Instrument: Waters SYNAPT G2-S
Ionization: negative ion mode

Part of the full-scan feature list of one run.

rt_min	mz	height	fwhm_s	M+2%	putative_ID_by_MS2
7.90	449.2196	2.8e3	22	-
7.90	784.5208	7.5e2	46	-
7.96	524.2999	3.1e3	58	-
7.96	751.5485	2.7e3	20	-
7.96	295.1376	1.8e3	37	-
7.96	335.1875	1.3e3	32	-
7.96	311.2231	1.2e3	44	-
7.96	355.1942	8.2e2	20	-
7.96	365.1975	7.3e2	61	-
7.96	247.1371	7.2e2	29	-
8.04	437.2222	1.2e5	16	7
8.04	436.2098	1.6e4	16	-
8.04	494.2938	3.9e3	16	-
8.04	771.6396	2.9e3	131	-
8.04	297.2438	1.8e3	25	-
8.04	685.3569	1.6e3	25	-
8.04	713.3533	1.5e3	29	-
8.04	806.5917	1.3e3	73	-
8.04	769.3819	1.1e3	29	-
8.04	349.2412	7.5e2	20	-
8.10	277.1819	7.5e3	20	-
8.10	832.6074	5.0e3	139	-
8.10	315.2545	5.0e3	20	-
8.10	753.3852	3.2e3	24	-
8.10	353.2158	3.1e3	24	-
8.10	633.3634	8.1e2	46	-
8.10	798.6585	7.5e2	128	-
8.16	465.3052	2.4e4	54	10
8.16	831.6612	8.1e3	127	-
8.16	307.1584	2.9e3	41	-
8.16	845.6770	2.9e3	149	-
8.16	389.1987	1.6e3	16	-
8.16	379.2148	1.5e3	25	-
8.16	807.3956	1.2e3	25	-
8.16	756.5575	9.8e2	140	-
8.16	263.1323	9.5e2	45	-
8.24	321.2109	7.1e4	20	4
8.24	283.1378	4.0e3	17	-
8.24	683.3422	3.2e3	33	-
8.24	621.3342	1.6e3	87	-
8.24	625.3370	1.5e3	33	-
8.24	493.2462	1.5e3	20	-
8.30	500.2790	5.9e5	12	-
8.30	524.2791	1.7e5	12	-	LPE 22:6, C27H44NO7P [M-H]-
8.30	613.3354	1.1e5	12	-
8.30	435.2063	1.1e5	17	-
8.30	303.2332	3.7e4	12	-
8.30	327.2333	1.7e4	20	-
8.30	279.2332	1.4e4	17	-
8.30	617.2747	8.3e3	20	-
8.30	662.3326	5.9e3	13	-
8.30	638.3320	4.1e3	17	-
8.30	632.3199	3.8e3	24	-
8.30	656.3210	2.5e3	17	-
8.30	689.3508	1.9e3	17	-
8.39	425.2585	7.3e4	22	8
8.39	837.5417	1.1e4	17	-
8.39	339.1989	7.1e3	13	-
8.39	813.5404	3.2e3	29	-
8.39	511.3047	2.5e3	22	-
8.39	351.2214	2.4e3	22	-
8.39	664.3468	2.3e3	17	-
8.45	568.2686	5.6e4	17	6	C28H43NO9P-
8.45	295.2279	1.0e4	17	-
8.45	789.5368	4.3e3	29	-
8.45	481.2365	4.0e3	34	-
8.45	821.4122	2.3e3	24	-
8.45	802.5036	1.9e3	104	-
8.45	269.2120	1.8e3	17	-
8.45	793.5575	1.7e3	33	-
8.45	469.1673	1.6e3	54	-
8.45	594.2829	1.4e3	21	-
8.45	751.3696	1.3e3	36	-
8.53	437.2218	7.4e4	24	7
8.53	544.2688	1.5e4	16	-
8.53	697.3581	9.7e3	21	13
8.53	293.2124	6.2e3	16	-
8.53	313.2387	2.0e3	17	-
8.53	715.3697	1.9e3	24	-
8.53	457.2374	1.7e3	25	-
8.53	785.6555	1.1e3	153	-
8.53	343.2274	8.7e2	24	-
8.53	842.5062	8.6e2	78	-
8.53	152.9959	7.8e2	34	-
8.59	522.3207	2.0e4	21	-
8.59	297.2436	7.8e3	17	-
8.59	309.1531	3.9e3	29	-
8.59	508.3049	2.7e3	24	-
8.59	690.3627	2.7e3	21	-
8.59	765.3845	1.7e3	34	-
8.59	494.2882	9.0e2	38	-
8.59	709.3593	8.7e2	29	-
8.59	610.3352	7.9e2	21	-
8.65	540.3320	1.2e6	16	-
8.65	480.3105	5.5e5	16	-
8.65	452.2791	1.8e5	16	-
8.65	498.9308	6.8e4	12	-
8.65	469.2846	3.0e4	21	8
8.65	255.2332	2.7e4	16	-
8.65	792.4870	1.4e4	24	-
8.65	640.3477	1.2e4	21	-
8.65	608.3193	8.4e3	21	-
8.65	473.2834	8.4e3	25	-
8.65	409.2363	1.7e3	29	-
8.73	265.1489	5.8e6	12	6
8.73	297.1533	3.0e5	21	4	C16H25O3S-
8.73	478.2944	4.9e4	13	-	LPE 18:1, C23H46NO7P [M-H]-
8.73	553.2859	3.3e4	26	-
8.73	333.1358	2.2e4	17	-
8.73	295.1581	6.0e3	13	-
8.73	183.0120	5.6e3	21	-
8.73	471.1817	3.4e3	21	-
8.73	390.2682	1.1e3	16	-
8.79	566.3472	5.5e4	21	-	LPC 18:1, C26H52NO7P [M+HCOO]-
8.79	506.3259	2.3e4	13	-
8.79	643.2900	9.9e3	12	-
8.79	295.2282	6.8e3	38	-
8.79	747.4985	4.4e3	116	-
8.79	365.1405	3.7e3	29	-
8.79	634.3360	3.3e3	17	-
8.79	546.2820	3.3e3	29	-
8.79	269.2122	2.5e3	29	-
8.79	781.4864	9.9e2	104	-
8.87	619.2908	5.6e5	13	5	LPI 20:4, C29H49O12P [M-H]-
8.87	277.1846	3.2e4	37	5
8.87	513.3108	1.9e4	21	12
8.87	595.2906	1.8e4	13	9
8.87	687.2782	1.2e4	13	-
8.87	566.2901	7.5e3	24	-
8.87	632.3583	6.5e3	17	-
8.87	660.3533	3.3e3	17	-
8.87	748.4052	2.9e3	21	-
8.87	624.3523	2.5e3	29	-
8.87	723.4987	1.8e3	104	-
8.87	841.5050	1.4e3	83	-
8.87	803.5054	1.1e3	83	-
8.87	648.3516	8.7e2	50	-
8.87	749.5072	7.9e2	104	-
8.87	694.3957	7.5e2	41	-
8.87	673.3234	7.2e2	58	-
8.87	802.4496	7.1e2	34	-
8.93	299.2595	9.7e3	17	-
8.93	650.3682	3.7e3	21	-
8.93	720.4093	2.1e3	17	-
8.93	706.3940	1.4e3	33	-
8.93	674.3681	1.2e3	17	-
8.93	778.5734	1.1e3	58	-
8.93	335.2261	1.1e3	45	-
8.93	703.4074	8.1e2	46	-
8.93	692.3795	7.3e2	41	-
9.01	437.2221	9.9e4	12	-
9.01	834.5305	5.5e4	173	16	PS 40:6, C46H78NO10P [M-H]-
9.01	642.3638	2.1e4	12	-	C29H57NO12P-
9.01	806.4995	2.0e4	131	-	PS 38:6, C44H74NO10P [M-H]-
9.01	810.5301	1.8e4	124	17
9.01	297.2436	1.1e4	16	-
9.01	808.5121	6.3e3	58	-
9.01	799.6710	4.9e3	136	-
9.01	723.3745	2.4e3	46	-
9.01	725.3904	2.2e3	25	-
9.01	676.3823	2.1e3	29	-
9.01	700.3862	1.8e3	16	-
9.01	283.1105	1.7e3	24	-
9.01	664.3836	1.1e3	17	-
9.01	677.3979	1.0e3	29	-
9.01	736.5198	9.9e2	46	-
9.01	606.3424	9.8e2	29	-
9.01	848.5412	9.5e2	78	-
9.01	594.3430	8.9e2	29	-
9.01	796.5150	8.2e2	87	-
9.01	727.3997	7.6e2	38	-
9.07	557.3377	9.2e3	24	17
9.07	542.2899	6.0e3	20	-
9.07	489.2787	3.1e3	29	-
9.07	395.2472	3.0e3	25	-
9.07	748.5020	2.4e3	119	-
9.07	780.4833	2.0e3	95	-
9.07	672.3900	1.9e3	24	-
9.07	760.4424	1.6e3	24	-
9.07	742.4331	1.2e3	37	-
9.07	613.3371	1.2e3	29	-
9.07	844.4619	8.5e2	37	-
9.13	568.3632	4.5e5	16	-
9.13	480.3104	2.5e5	12	3
9.13	508.3418	1.8e5	16	-	C25H51NO7P-
9.13	283.2644	1.6e4	16	-
9.13	636.3508	1.4e4	16	-
9.13	271.2281	1.0e4	20	-
9.13	548.2980	8.3e3	16	-
9.13	820.5156	2.3e3	24	-
9.13	609.5589	2.1e3	20	-
9.13	668.3809	1.3e3	21	-
9.21	634.3743	4.5e3	13	-
9.21	620.3587	3.8e3	17	-
9.21	828.4820	3.4e3	46	-
9.21	726.3911	2.5e3	12	-
9.21	840.4684	1.5e3	32	-
9.21	722.4233	1.5e3	12	-
9.21	770.4659	1.4e3	25	-
9.21	824.4655	7.4e2	36	-
